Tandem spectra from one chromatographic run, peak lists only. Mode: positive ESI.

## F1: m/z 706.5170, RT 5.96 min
365.134[100%]
175.129[59%]
233.175[50%]
137.102[46%]
117.086[41%]
204.153[39%]
115.070[35%]
108.081[29%]
702.960[25%]
703.538[25%]
366.141[22%]
99.073[21%]
195.145[21%]
703.505[19%]
262.196[19%]
291.216[16%]
704.492[12%]
176.133[11%]
159.138[11%]
367.272[10%]
157.117[10%]
101.091[9%]
81.062[8%]
118.090[8%]
145.083[8%]
155.104[7%]
425.311[7%]
703.955[7%]
367.140[7%]
87.037[7%]
302.203[7%]
397.378[7%]
166.123[6%]
309.219[6%]
483.337[6%]
320.221[6%]

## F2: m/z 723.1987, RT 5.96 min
117.086[100%]
175.130[67%]
233.172[32%]
291.215[30%]
108.082[27%]
157.119[25%]
87.038[24%]
99.075[22%]
195.148[20%]
101.091[16%]
115.071[16%]
166.128[15%]
721.483[13%]
137.103[12%]
349.259[12%]
234.177[11%]
135.097[11%]
367.264[10%]
176.128[10%]
204.151[10%]
224.168[9%]
273.185[8%]
720.496[8%]
159.116[8%]
483.358[8%]
167.113[7%]
292.211[7%]
425.306[7%]
100.076[7%]
425.332[6%]
465.337[6%]
719.527[6%]
171.133[6%]
283.178[6%]
244.169[6%]
658.463[6%]

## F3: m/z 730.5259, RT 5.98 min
728.498[100%]
729.002[96%]
117.086[41%]
727.494[40%]
166.124[37%]
175.129[31%]
157.119[28%]
233.174[28%]
108.081[25%]
447.293[24%]
505.335[24%]
195.145[23%]
137.103[22%]
215.144[20%]
115.071[19%]
728.003[19%]
87.037[15%]
186.120[15%]
679.463[15%]
244.167[14%]
331.210[13%]
196.138[12%]
195.802[12%]
273.196[10%]
621.421[10%]
563.373[10%]
485.351[9%]
224.161[9%]
291.218[9%]
214.131[9%]
389.253[8%]
279.200[8%]
176.131[8%]
337.103[8%]
485.833[8%]
293.202[8%]

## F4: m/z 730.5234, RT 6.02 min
117.085[100%]
175.130[61%]
233.173[55%]
166.125[42%]
291.215[42%]
215.144[36%]
108.081[35%]
157.118[35%]
224.166[35%]
186.125[34%]
621.419[34%]
137.102[31%]
115.072[28%]
195.144[26%]
157.100[26%]
81.024[24%]
505.336[24%]
87.036[24%]
204.153[19%]
456.320[19%]
101.088[17%]
727.497[17%]
563.379[16%]
176.787[16%]
389.256[15%]
485.336[14%]
254.175[14%]
279.193[14%]
506.330[14%]
99.076[13%]
447.293[13%]
331.233[13%]
185.112[13%]
727.549[13%]
729.013[12%]
275.225[12%]

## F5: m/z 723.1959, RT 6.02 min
175.129[100%]
117.086[90%]
233.173[82%]
108.079[42%]
195.147[40%]
137.103[33%]
291.214[33%]
145.117[32%]
166.121[31%]
204.152[27%]
99.074[25%]
115.068[24%]
721.490[24%]
721.535[23%]
157.119[19%]
176.132[17%]
87.037[14%]
541.389[14%]
224.170[13%]
367.270[13%]
483.350[13%]
349.258[12%]
159.132[12%]
251.180[11%]
425.311[11%]
101.092[11%]
291.716[9%]
599.432[9%]
368.268[8%]
310.225[8%]
345.229[6%]
719.501[6%]
234.177[6%]
215.158[6%]
265.865[6%]
173.114[6%]

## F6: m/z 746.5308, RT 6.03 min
744.846[100%]
117.086[25%]
175.130[25%]
244.163[20%]
233.174[19%]
743.556[19%]
743.520[18%]
273.186[16%]
215.144[16%]
447.291[15%]
186.122[15%]
505.342[14%]
563.374[14%]
389.252[13%]
744.521[12%]
157.097[10%]
737.506[9%]
157.120[8%]
744.571[8%]
108.081[8%]
99.074[8%]
302.205[7%]
679.464[7%]
81.024[6%]
331.729[6%]
87.041[6%]
166.126[6%]
744.451[6%]
621.420[6%]
743.187[5%]
195.147[5%]
101.092[5%]
622.437[5%]
371.240[5%]
746.526[5%]
159.137[5%]

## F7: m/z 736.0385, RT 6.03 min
117.087[100%]
175.130[66%]
108.079[59%]
233.170[57%]
137.102[55%]
438.292[50%]
267.176[45%]
496.329[43%]
204.150[40%]
157.118[38%]
291.218[37%]
166.123[36%]
101.092[33%]
115.070[32%]
554.371[30%]
186.123[30%]
409.268[30%]
273.186[29%]
351.222[29%]
467.306[28%]
380.247[25%]
337.103[25%]
505.333[24%]
99.076[23%]
641.436[23%]
176.133[23%]
733.530[22%]
87.037[21%]
286.859[21%]
159.134[21%]
447.294[20%]
438.800[20%]
525.343[20%]
262.192[20%]
195.145[20%]
349.266[20%]

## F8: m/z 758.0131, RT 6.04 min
758.018[100%]
175.130[19%]
233.173[19%]
756.511[18%]
117.085[16%]
137.102[14%]
108.079[13%]
115.071[12%]
166.121[10%]
755.546[8%]
755.586[8%]
755.059[8%]
754.564[7%]
445.252[6%]
413.378[6%]
679.466[6%]
337.101[6%]
737.511[5%]
157.122[5%]
325.222[5%]
389.253[5%]
506.347[5%]
754.503[5%]
418.290[4%]
657.476[4%]
99.078[4%]
465.327[4%]
525.376[4%]
204.146[4%]
737.573[4%]
301.204[3%]
716.800[3%]
349.257[3%]
718.526[3%]
205.160[3%]
232.949[3%]

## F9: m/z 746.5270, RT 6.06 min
744.844[100%]
186.120[47%]
244.163[38%]
273.187[38%]
175.130[35%]
215.144[35%]
117.085[27%]
447.297[23%]
331.222[18%]
302.206[17%]
81.025[17%]
115.072[16%]
157.118[16%]
233.178[14%]
157.098[13%]
101.092[13%]
737.503[13%]
99.073[12%]
505.328[11%]
563.379[10%]
679.453[10%]
621.416[9%]
389.247[9%]
264.178[9%]
746.528[8%]
331.732[8%]
214.130[8%]
619.398[8%]
743.522[8%]
503.312[7%]
390.244[7%]
360.250[7%]
371.239[7%]
108.079[6%]
744.514[6%]
291.218[6%]

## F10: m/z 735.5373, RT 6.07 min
175.131[100%]
233.173[93%]
117.086[87%]
137.102[73%]
108.081[62%]
204.152[46%]
166.124[43%]
291.216[39%]
99.075[38%]
262.195[37%]
115.070[30%]
157.120[28%]
101.091[23%]
195.146[22%]
87.038[16%]
215.146[16%]
438.289[15%]
409.267[14%]
496.330[13%]
247.829[12%]
425.311[11%]
244.165[11%]
367.267[11%]
483.353[11%]
467.307[10%]
267.173[10%]
186.121[10%]
309.225[10%]
525.352[10%]
349.259[9%]
438.788[9%]
224.166[9%]
234.175[9%]
286.858[9%]
320.235[9%]
118.090[9%]

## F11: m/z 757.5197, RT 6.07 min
757.518[100%]
233.174[10%]
117.086[7%]
337.107[6%]
99.076[5%]
755.545[5%]
175.131[5%]
166.122[5%]
108.081[4%]
755.026[4%]
445.231[3%]
754.618[3%]
389.250[3%]
291.214[2%]
115.071[2%]
369.240[2%]
447.295[2%]
754.500[2%]
753.482[2%]
262.188[2%]
465.353[2%]
755.475[2%]
349.259[2%]
397.341[2%]
87.037[2%]
505.338[2%]
186.119[2%]
137.101[1%]
273.186[1%]
203.174[1%]
360.244[1%]
101.094[1%]
302.207[1%]
525.358[1%]
195.146[1%]
204.151[1%]

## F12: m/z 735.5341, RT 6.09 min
175.129[100%]
117.087[82%]
233.173[80%]
204.153[55%]
108.081[52%]
157.118[50%]
137.102[45%]
291.217[45%]
262.195[42%]
467.308[34%]
166.126[32%]
305.871[28%]
438.291[25%]
115.073[23%]
496.334[22%]
101.091[22%]
447.301[21%]
99.073[20%]
409.768[18%]
409.264[18%]
425.307[17%]
87.037[17%]
228.813[16%]
349.258[15%]
234.178[14%]
247.826[14%]
195.146[14%]
496.831[14%]
583.388[14%]
554.367[13%]
467.810[13%]
525.347[12%]
483.346[12%]
344.902[12%]
679.449[12%]
273.184[12%]

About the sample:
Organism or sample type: Homo sapiens
Acquired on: maXis
This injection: material: skin; clinical group: healthy
Project: DrugMetabolism
Keywords: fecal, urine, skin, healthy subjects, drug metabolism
